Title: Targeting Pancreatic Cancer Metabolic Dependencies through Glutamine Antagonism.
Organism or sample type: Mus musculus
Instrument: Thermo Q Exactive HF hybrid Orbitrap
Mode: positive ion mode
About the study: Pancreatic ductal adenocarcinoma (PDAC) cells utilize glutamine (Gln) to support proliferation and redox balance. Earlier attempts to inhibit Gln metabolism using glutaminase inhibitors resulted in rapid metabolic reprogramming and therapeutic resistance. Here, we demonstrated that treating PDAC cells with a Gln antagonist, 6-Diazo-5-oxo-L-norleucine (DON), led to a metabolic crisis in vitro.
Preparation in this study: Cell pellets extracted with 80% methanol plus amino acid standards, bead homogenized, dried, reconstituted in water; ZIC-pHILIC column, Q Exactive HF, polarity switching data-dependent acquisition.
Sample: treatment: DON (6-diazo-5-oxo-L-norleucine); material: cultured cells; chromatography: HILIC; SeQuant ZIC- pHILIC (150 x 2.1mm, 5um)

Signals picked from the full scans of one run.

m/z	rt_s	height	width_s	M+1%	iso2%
87.328	550	3.4e4	39	-	-
78.102	551	2.1e5	9	-	-
122.039	551	2.1e5	7	-	-
122.015	551	1.8e5	9	-	-
121.994	551	1.7e5	7	-	-
78.090	551	1.6e5	5	-	-
241.154	551	1.5e5	21	-	-
78.113	551	8.7e4	12	-	-
157.097	551	8.6e4	15	-	-
122.009	551	4.9e4	9	-	-
78.114	551	3.9e4	8	-	-
71.073	551	3.7e4	12	-	-
122.017	553	2.4e5	15	-	-
122.109	553	2.2e5	9	-	-
115.799	553	2.1e5	9	-	-
307.083	553	1.9e5	24	-	-
115.775	553	1.9e5	8	-	-
116.343	553	1.8e5	8	-	-
116.367	553	1.4e5	8	-	-
70.076	553	9.1e4	13	-	-
122.034	553	8.7e4	19	-	-
194.048	553	8.1e4	14	-	-
74.073	553	7.5e4	18	-	-
328.061	553	7.2e4	22	-	-
121.791	553	5.8e4	13	-	-
163.053	553	4.6e4	41	-	-
78.103	554	1.9e5	9	-	-
160.034	554	1.3e5	12	-	-
153.060	554	1.3e5	10	-	-
115.776	554	1.2e5	13	-	-
98.060	554	8.7e4	20	-	-
68.050	554	7.1e4	12	-	-
71.063	554	6.9e4	10	-	-
121.766	554	6.0e4	14	-	-
78.083	554	5.1e4	28	-	-
115.865	554	4.9e4	13	-	-
93.812	554	4.5e4	19	-	-
116.277	554	4.1e4	8	-	-
78.071	554	4.0e4	10	-	-
110.035	554	3.8e4	26	-	-
78.110	554	3.7e4	61	-	-
219.018	555	1.8e5	19	-	-
231.133	555	1.1e5	18	-	-
78.097	555	9.0e4	9	-	-
78.069	555	8.9e4	8	-	-
80.050	555	8.4e4	21	-	-
221.017	555	8.2e4	16	-	-
78.084	555	5.2e4	21	-	-
498.280	555	4.5e4	10	-	-
307.077	555	4.0e4	15	-	-
285.095	555	3.9e4	20	-	-
78.081	557	2.2e5	6	-	-
78.102	557	1.8e5	13	-	-
138.053	557	1.4e5	10	-	-
70.077	557	9.2e4	7	-	-
121.673	557	7.9e4	17	-	-
488.256	557	5.8e4	15	-	-
78.108	557	5.4e4	21	-	-
760.617	557	3.7e4	34	-	-
93.814	557	3.6e4	27	-	-
225.032	557	3.3e4	15	-	-
93.813	557	3.3e4	29	-	-
78.102	558	2.0e5	6	-	-
488.076	558	1.6e5	13	-	-
116.343	558	1.6e5	9	-	-
333.171	558	1.5e5	22	-	-
78.100	558	1.0e5	25	-	-
371.121	558	9.1e4	13	-	-
122.133	558	8.4e4	18	-	-
78.068	558	7.6e4	17	-	-
121.973	558	7.1e4	22	-	-
113.107	558	6.5e4	18	-	-
122.029	558	6.4e4	26	-	-
487.897	558	5.8e4	13	-	-
166.048	558	4.4e4	9	-	-
78.046	558	3.6e4	19	-	-
216.974	558	3.0e4	12	-	-
122.060	559	2.2e5	10	-	-
115.690	559	2.1e5	4	-	-
124.089	559	1.5e5	4	-	-
244.094	559	1.4e5	14	-	-
328.160	559	9.8e4	24	-	-
123.055	559	8.6e4	42	-	-
940.885	559	8.4e4	19	-	-
70.055	559	8.3e4	17	-	-
157.097	559	8.0e4	12	-	-
341.246	559	3.3e4	22	-	-
78.079	560	1.5e5	8	-	-
78.068	560	8.1e4	14	-	-
121.989	560	7.1e4	19	-	-
79.042	560	6.8e4	13	-	-
78.114	560	6.7e4	19	-	-
122.050	560	5.3e4	25	-	-
78.057	560	3.9e4	14	-	-
116.095	562	2.1e5	6	-	-
121.992	562	1.9e5	6	-	-
122.061	562	1.7e5	8	-	-
78.089	562	1.6e5	5	-	-
129.808	562	1.2e5	33	-	-
78.078	562	1.2e5	9	-	-
116.057	562	1.1e5	24	-	-
130.511	562	1.0e5	9	-	-
940.780	562	7.4e4	11	-	-
732.587	562	5.0e4	24	-	-
143.081	562	4.9e4	40	-	-
137.046	563	1.3e5	6	-	-
488.070	563	1.2e5	9	-	-
156.075	563	6.7e4	8	-	-
941.182	563	6.6e4	14	-	-
130.178	563	5.9e4	22	-	-
258.108	563	4.5e4	10	-	-
189.123	563	4.5e4	11	-	-
78.103	564	1.7e5	12	-	-
145.985	564	1.2e5	30	-	-
130.105	564	1.0e5	17	-	-
125.107	564	5.5e4	44	-	-
129.065	564	5.5e4	17	-	-
87.327	564	3.2e4	13	-	-
130.213	565	1.7e5	12	-	-
78.096	565	9.0e4	18	-	-
122.025	565	8.8e4	5	-	-
130.143	565	8.5e4	17	-	-
122.004	565	5.8e4	11	-	-
122.049	565	4.8e4	18	-	-
706.536	565	3.8e4	13	-	-
216.923	565	3.1e4	26	-	-
252.048	567	5.7e4	19	-	-
122.030	567	5.3e4	38	-	-
128.954	567	5.1e4	16	-	-
218.113	567	4.3e4	8	-	-
487.902	567	3.9e4	28	-	-
122.018	568	2.4e5	9	-	-
78.091	568	1.6e5	5	-	-
212.150	568	1.3e5	15	-	-
488.077	568	1.1e5	12	-	-
88.076	568	1.1e5	5	-	-
121.995	569	1.6e5	8	-	-
129.837	569	1.1e5	12	-	-
130.483	569	9.9e4	12	-	-
783.568	569	6.1e4	29	-	-
129.809	569	5.9e4	17	-	-
177.087	569	5.3e4	29	-	-
212.768	569	4.0e4	33	-	-
795.628	569	3.7e4	27	-	-
835.663	569	3.7e4	33	-	-
130.614	570	1.3e5	17	-	-
488.084	570	8.8e4	31	-	-
126.066	570	8.1e4	23	-	-
940.985	570	6.2e4	22	-	-
211.154	570	5.8e4	30	-	-
288.202	570	5.6e4	18	-	-
148.047	570	5.3e4	7	-	-
798.634	570	4.4e4	17	-	-
820.641	570	4.2e4	32	-	-
369.212	570	4.2e4	24	-	-
771.606	570	3.9e4	31	-	-
809.584	570	3.6e4	19	-	-
130.213	572	1.7e5	16	-	-
78.103	572	1.7e5	11	-	-
78.092	572	1.6e5	8	-	-
226.045	572	1.6e5	19	-	-
122.041	572	1.5e5	8	-	-
78.080	572	1.4e5	22	-	-
129.707	572	1.4e5	12	-	-
173.081	572	1.3e5	17	-	-
103.956	572	1.0e5	73	-	-
130.144	572	1.0e5	8	-	-
124.085	572	9.8e4	14	-	-
121.065	572	8.5e4	14	-	-
78.114	572	6.6e4	17	-	-
170.092	572	6.4e4	11	-	-
122.064	572	5.5e4	19	-	-
230.113	572	5.3e4	15	-	-
130.190	572	5.0e4	21	-	-
212.208	572	5.0e4	9	-	-
749.621	572	4.8e4	24	-	-
137.060	572	4.4e4	7	-	-
130.247	572	3.8e4	12	-	-
155.070	572	3.6e4	14	-	-
73.089	572	3.6e4	32	-	-
118.065	573	1.9e5	18	-	-
78.104	573	1.4e5	5	-	-
193.095	573	5.5e4	13	-	-
261.144	573	4.8e4	17	-	-
800.650	573	4.3e4	36	-	-
816.642	573	4.2e4	24	-	-
218.113	573	4.1e4	9	-	-
103.055	573	4.1e4	13	-	-
96.064	573	3.7e4	31	-	-
339.620	573	3.6e4	22	-	-
252.095	573	3.5e4	14	-	-
101.070	575	2.0e5	14	-	-
78.080	575	1.5e5	15	-	-
204.063	575	7.2e4	12	-	-
213.042	575	5.7e4	30	-	-
122.029	575	4.9e4	18	-	-
243.095	575	4.8e4	23	-	-
195.122	575	3.2e4	38	-	-
122.017	576	2.3e5	8	-	-
130.212	576	1.6e5	6	-	-
129.706	576	1.5e5	30	-	-
88.076	576	1.2e5	9	-	-
122.039	576	1.2e5	6	-	-
204.063	576	7.0e4	13	-	-
437.131	576	6.0e4	23	-	-
260.196	576	5.5e4	15	-	-
111.055	576	4.2e4	39	-	-
122.045	576	3.9e4	12	-	-
192.060	576	3.9e4	16	-	-
182.036	576	3.7e4	13	-	-
137.060	576	3.6e4	9	-	-
126.073	576	3.4e4	10	-	-
754.534	576	3.4e4	28	-	-
279.046	576	3.3e4	19	-	-
403.195	576	2.9e4	12	-	-
78.081	577	1.2e5	5	-	-
144.096	577	1.2e5	14	-	-
78.105	577	1.1e5	5	-	-
121.065	577	7.0e4	9	-	-
129.092	577	6.7e4	14	-	-
78.115	577	5.6e4	8	-	-
128.071	577	4.7e4	23	-	-
121.975	577	4.1e4	19	-	-
692.557	577	4.0e4	24	-	-
252.045	577	3.6e4	9	-	-
215.102	577	3.0e4	22	-	-
488.258	577	3.0e4	21	-	-
122.019	578	1.9e5	8	-	-
78.092	578	1.2e5	13	-	-
130.174	578	1.1e5	24	-	-
447.159	578	9.5e4	24	-	-
130.615	578	7.5e4	17	-	-
100.076	578	6.4e4	21	-	-
194.112	578	5.4e4	14	-	-
78.070	578	5.1e4	18	-	-
287.060	578	4.4e4	6	-	-
213.043	578	3.6e4	24	-	-
120.066	578	3.5e4	38	-	-
207.097	578	3.4e4	29	-	-
126.103	578	3.0e4	31	-	-
284.134	578	3.0e4	14	-	-
423.181	580	1.6e5	65	-	-
78.081	580	1.2e5	13	-	-
86.061	580	8.1e4	75	-	-
283.053	580	6.3e4	23	-	-
122.000	580	5.5e4	23	-	-
212.828	580	5.3e4	19	-	-
138.055	580	4.8e4	26	-	-
795.604	580	3.6e4	24	-	-
121.996	581	1.1e5	20	-	-
212.038	581	1.1e5	13	-	-
251.054	581	6.9e4	75	-	-
811.601	581	4.6e4	10	-	-
248.123	581	3.9e4	19	-	-
125.071	581	3.6e4	24	-	-
121.966	581	2.9e4	27	-	-
156.075	582	1.8e5	8	-	-
122.042	582	1.2e5	15	-	-
78.093	582	1.1e5	10	-	-
78.104	582	1.1e5	10	-	-
88.076	582	1.1e5	6	-	-
78.093	582	1.0e5	19	-	-
228.196	582	6.2e4	21	-	-
144.096	582	5.9e4	5	-	-
147.984	582	5.9e4	29	-	-
190.107	582	4.5e4	29	-	-
78.115	582	3.7e4	27	-	-
130.180	582	3.6e4	14	-	-
130.966	582	3.5e4	8	-	-
170.092	582	3.3e4	9	-	-
160.133	584	1.4e5	10	-	-
446.166	584	1.1e5	33	-	-
100.112	584	6.4e4	16	-	-
405.198	584	4.8e4	64	-	-
212.033	584	4.5e4	19	-	-
199.623	584	3.6e4	11	-	-
78.109	584	3.4e4	15	-	-
122.047	584	2.9e4	15	-	-
130.131	585	2.0e5	8	-	-
174.033	585	1.2e5	22	-	-
78.103	585	8.7e4	10	-	-
129.837	585	6.7e4	15	-	-
252.048	585	6.5e4	35	-	-
402.143	585	6.3e4	19	-	-
171.138	585	5.3e4	23	-	-
138.055	586	4.6e4	10	-	-
269.110	586	4.5e4	13	-	-
124.087	586	3.9e4	18	-	-
166.975	586	3.5e4	28	-	-
178.040	587	6.0e4	23	-	-
461.137	587	6.0e4	22	-	-
283.122	587	4.2e4	24	-	-
243.108	589	6.7e4	19	-	-
150.077	589	6.2e4	23	-	-
244.079	589	3.5e4	19	-	-
742.570	589	3.0e4	32	-	-
130.054	589	3.0e4	14	-	-
122.019	590	1.2e5	9	-	-
78.104	590	7.1e4	8	-	-
121.998	590	4.4e4	8	-	-
582.198	590	4.3e4	9	-	-
236.081	590	4.0e4	58	-	-
215.175	590	3.3e4	22	-	-
130.186	591	1.5e5	14	-	-
204.087	591	1.1e5	17	-	-
186.076	591	4.5e4	23	-	-
144.928	591	3.3e4	36	-	-
212.040	592	1.3e5	11	-	-
371.112	592	8.1e4	13	-	-
384.178	592	5.0e4	13	-	-
130.614	592	3.4e4	9	-	-
134.118	592	3.3e4	19	-	-
277.089	594	5.6e4	11	-	-
139.119	594	3.9e4	10	-	-
375.223	594	2.9e4	15	-	-
252.048	595	5.2e4	34	-	-
145.099	596	2.0e5	4	-	-
145.985	596	1.3e5	57	-	-
136.062	596	1.3e5	24	-	-
78.102	596	7.5e4	11	-	-
306.080	596	7.0e4	5	-	-
211.365	596	6.1e4	49	-	-
120.081	596	6.0e4	13	-	-
78.079	596	5.6e4	12	-	-
274.187	596	4.7e4	19	-	-
212.034	596	4.7e4	14	-	-
166.086	596	4.7e4	56	-	-
130.511	596	4.3e4	8	-	-
160.181	596	4.0e4	32	-	-
596.215	597	1.5e5	15	26	-
172.116	597	9.6e4	83	-	-
748.616	597	6.5e4	21	-	-
194.117	597	3.7e4	78	-	-
78.102	599	5.9e4	9	-	-
122.016	600	8.4e4	9	-	-
237.911	600	4.4e4	62	-	-
268.103	601	6.8e4	5	-	-
228.195	601	5.7e4	15	-	-
488.074	601	4.1e4	17	-	-
291.021	601	3.9e4	13	-	-
142.086	601	3.3e4	35	-	-
89.035	601	3.1e4	13	-	-
125.071	601	3.0e4	37	-	-
247.057	603	2.3e5	12	-	-
212.034	603	4.5e4	9	-	-
421.103	603	3.0e4	14	-	-
269.039	604	1.1e5	12	-	-
122.039	604	5.4e4	9	-	-
212.208	604	4.3e4	12	-	-
74.024	605	9.0e4	10	-	-
75.027	605	6.5e4	10	-	-
210.018	605	6.1e4	13	-	-
377.140	605	4.1e4	10	-	-
166.975	605	3.8e4	19	-	-
399.122	605	3.6e4	9	-	-
122.017	607	8.1e4	13	-	-
204.009	607	5.6e4	10	-	-
172.067	608	8.9e4	12	-	-
348.069	608	7.2e4	16	-	-
102.055	608	6.1e4	14	-	-
147.984	608	4.9e4	30	-	-
109.081	608	4.6e4	14	-	-
107.075	608	3.4e4	10	-	-
122.018	609	7.0e4	13	-	-
246.181	609	4.2e4	13	-	-
147.076	609	4.2e4	20	-	-
139.119	609	3.7e4	46	-	-
212.151	610	1.3e5	26	-	-
122.020	610	6.8e4	13	-	-
270.119	610	6.4e4	19	-	-
229.191	610	5.4e4	23	-	-
122.041	610	5.1e4	12	-	-
224.112	610	5.0e4	14	-	-
121.997	610	4.7e4	13	-	-
78.104	610	4.6e4	13	-	-
222.097	610	4.0e4	24	-	-
254.069	610	3.5e4	14	-	-
106.086	610	3.4e4	66	-	-
322.106	610	3.2e4	16	-	-
617.217	612	6.0e4	16	29	-
384.149	612	5.4e4	16	-	-
229.191	612	5.3e4	13	-	-
199.180	613	6.5e4	34	-	-
101.017	613	4.2e4	13	-	-
422.104	613	3.5e4	16	-	-
88.076	614	1.2e5	58	-	-
151.029	614	5.7e4	12	-	-
78.092	614	5.1e4	13	-	-
128.954	616	1.8e5	39	-	-
222.997	616	1.5e5	12	-	-
98.985	616	1.0e5	29	-	-
244.979	616	3.8e4	13	-	-
488.082	616	3.5e4	13	-	-
78.092	617	5.1e4	10	-	-
78.081	617	5.0e4	5	-	-
121.998	618	5.3e4	11	-	-
275.134	618	5.2e4	18	-	-
234.107	618	4.5e4	16	-	-
349.117	620	6.3e4	31	-	-
416.155	620	5.4e4	12	-	-
